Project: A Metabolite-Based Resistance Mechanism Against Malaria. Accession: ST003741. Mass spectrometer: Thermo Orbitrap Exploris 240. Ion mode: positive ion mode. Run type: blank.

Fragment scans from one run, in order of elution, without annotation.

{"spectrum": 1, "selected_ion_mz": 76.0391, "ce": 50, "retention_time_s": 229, "Mz": [76.0391], "rel_int": [1000]}

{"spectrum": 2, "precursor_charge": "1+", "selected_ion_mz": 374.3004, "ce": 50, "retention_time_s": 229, "Mz": [74.6513, 85.6015, 99.5973, 116.5549, 227.7069], "rel_int": [875, 844, 818, 839, 1000]}

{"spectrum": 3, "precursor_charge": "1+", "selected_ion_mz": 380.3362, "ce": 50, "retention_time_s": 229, "Mz": [80.0950, 182.1069, 203.0247, 272.7371], "rel_int": [960, 1000, 877, 975]}

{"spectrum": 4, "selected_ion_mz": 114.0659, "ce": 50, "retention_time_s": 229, "Mz": [44.0494, 45.0095, 63.0244, 105.8662, 114.0658], "rel_int": [930, 210, 177, 210, 1000]}

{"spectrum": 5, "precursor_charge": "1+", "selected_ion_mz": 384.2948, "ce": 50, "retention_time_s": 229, "Mz": [81.7596, 381.2327], "rel_int": [958, 1000]}

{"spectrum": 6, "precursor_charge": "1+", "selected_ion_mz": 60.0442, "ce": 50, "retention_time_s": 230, "Mz": [42.0337, 43.0178, 60.0443], "rel_int": [13, 295, 1000]}

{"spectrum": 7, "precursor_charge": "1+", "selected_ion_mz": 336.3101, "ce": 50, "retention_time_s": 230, "Mz": [64.7746, 88.9649, 90.0269, 104.2366, 104.6801, 177.3488, 322.3112], "rel_int": [963, 902, 1000, 885, 911, 895, 841]}

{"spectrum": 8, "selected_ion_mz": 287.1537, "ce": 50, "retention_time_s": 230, "Mz": [97.0049, 111.0204, 117.8954, 177.0676, 180.0804, 181.0894], "rel_int": [343, 196, 152, 683, 1000, 200]}

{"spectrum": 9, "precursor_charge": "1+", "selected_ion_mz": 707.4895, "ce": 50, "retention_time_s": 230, "Mz": [120.9783, 235.8816, 438.9818], "rel_int": [811, 902, 1000]}

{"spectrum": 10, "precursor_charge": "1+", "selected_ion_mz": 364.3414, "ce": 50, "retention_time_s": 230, "Mz": [54.9657, 58.1751, 146.1841, 148.0992, 194.2988], "rel_int": [832, 824, 912, 1000, 907]}

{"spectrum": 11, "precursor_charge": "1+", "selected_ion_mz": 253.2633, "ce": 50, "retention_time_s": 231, "Mz": [85.0763, 95.0342, 140.1239, 220.9537, 226.0853, 253.2656], "rel_int": [209, 175, 195, 180, 207, 1000]}

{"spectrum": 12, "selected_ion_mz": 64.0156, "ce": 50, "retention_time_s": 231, "Mz": [64.4171], "rel_int": [1000]}

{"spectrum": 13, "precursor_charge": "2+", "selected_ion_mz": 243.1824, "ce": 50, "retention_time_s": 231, "Mz": [102.0914, 145.9877, 146.2872, 243.1841, 329.2748], "rel_int": [1000, 674, 722, 873, 780]}

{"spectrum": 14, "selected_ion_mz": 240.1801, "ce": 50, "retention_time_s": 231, "Mz": [66.0226, 71.6761, 79.2525, 129.1050, 142.3026, 208.2771, 221.2700], "rel_int": [795, 919, 849, 778, 794, 1000, 692]}

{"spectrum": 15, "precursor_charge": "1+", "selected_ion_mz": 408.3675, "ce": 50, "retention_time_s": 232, "Mz": [115.7002, 124.6390, 135.4099, 146.3898, 284.8597, 315.0413], "rel_int": [908, 900, 859, 945, 1000, 950]}

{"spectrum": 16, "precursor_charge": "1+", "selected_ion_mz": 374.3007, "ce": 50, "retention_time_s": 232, "Mz": [51.0763, 64.1418, 87.1385, 113.2378, 130.1745, 176.8031, 179.2395], "rel_int": [1000, 721, 695, 854, 694, 812, 791]}

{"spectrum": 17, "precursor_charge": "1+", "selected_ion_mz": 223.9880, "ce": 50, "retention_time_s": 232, "Mz": [116.8108, 148.0002], "rel_int": [1000, 848]}

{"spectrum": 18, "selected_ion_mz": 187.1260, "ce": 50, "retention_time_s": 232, "Mz": [88.9433, 89.0856, 98.0953, 118.9677, 119.9752, 164.1958], "rel_int": [345, 340, 325, 562, 1000, 287]}

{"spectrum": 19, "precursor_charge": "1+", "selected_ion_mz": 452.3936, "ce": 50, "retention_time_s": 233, "Mz": [89.0600, 113.0181, 350.2953, 408.0092], "rel_int": [1000, 544, 682, 574]}

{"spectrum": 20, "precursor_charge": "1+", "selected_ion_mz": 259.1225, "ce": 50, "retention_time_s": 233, "Mz": [78.0447, 78.4855, 167.0733], "rel_int": [276, 290, 1000]}

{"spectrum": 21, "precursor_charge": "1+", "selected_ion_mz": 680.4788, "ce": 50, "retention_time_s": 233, "Mz": [77.9131, 85.2127, 133.6190, 247.7019, 316.2304], "rel_int": [837, 1000, 889, 804, 839]}

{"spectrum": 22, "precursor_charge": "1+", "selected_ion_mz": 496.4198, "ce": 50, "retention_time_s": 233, "Mz": [62.0356, 66.7504, 74.6282, 84.7502, 85.0572, 89.0598, 431.5446], "rel_int": [606, 591, 643, 752, 707, 1000, 673]}

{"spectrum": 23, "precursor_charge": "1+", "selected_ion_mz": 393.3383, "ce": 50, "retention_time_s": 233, "Mz": [58.9045, 80.9448, 250.1619, 251.1688, 322.2515, 354.9012], "rel_int": [113, 106, 122, 209, 1000, 104]}

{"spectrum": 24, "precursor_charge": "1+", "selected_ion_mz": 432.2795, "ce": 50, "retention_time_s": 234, "Mz": [60.5906, 98.4088, 361.1566], "rel_int": [976, 915, 1000]}

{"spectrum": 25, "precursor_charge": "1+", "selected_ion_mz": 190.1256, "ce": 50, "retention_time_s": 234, "Mz": [132.9327, 170.1195, 182.7008, 190.1265], "rel_int": [693, 617, 671, 1000]}

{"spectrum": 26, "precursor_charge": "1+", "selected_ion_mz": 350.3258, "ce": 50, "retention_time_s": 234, "Mz": [56.9457, 161.7563, 219.5313], "rel_int": [794, 1000, 822]}

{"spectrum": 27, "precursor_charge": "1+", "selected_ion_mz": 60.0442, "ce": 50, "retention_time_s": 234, "Mz": [42.0338, 43.0178, 60.0443], "rel_int": [12, 351, 1000]}

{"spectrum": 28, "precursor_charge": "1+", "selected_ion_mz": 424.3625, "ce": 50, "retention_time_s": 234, "Mz": [52.1146, 60.2608, 78.3091, 132.4977, 133.0865, 164.4585, 166.4799, 401.2195], "rel_int": [731, 726, 863, 768, 1000, 764, 988, 851]}

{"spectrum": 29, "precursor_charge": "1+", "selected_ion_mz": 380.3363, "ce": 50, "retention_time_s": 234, "Mz": [59.1478, 62.9434, 63.7033, 99.0383, 122.5065, 297.8406], "rel_int": [791, 805, 886, 820, 839, 1000]}

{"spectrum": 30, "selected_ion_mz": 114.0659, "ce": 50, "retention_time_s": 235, "Mz": [44.0494, 105.9199, 114.0664], "rel_int": [717, 156, 1000]}
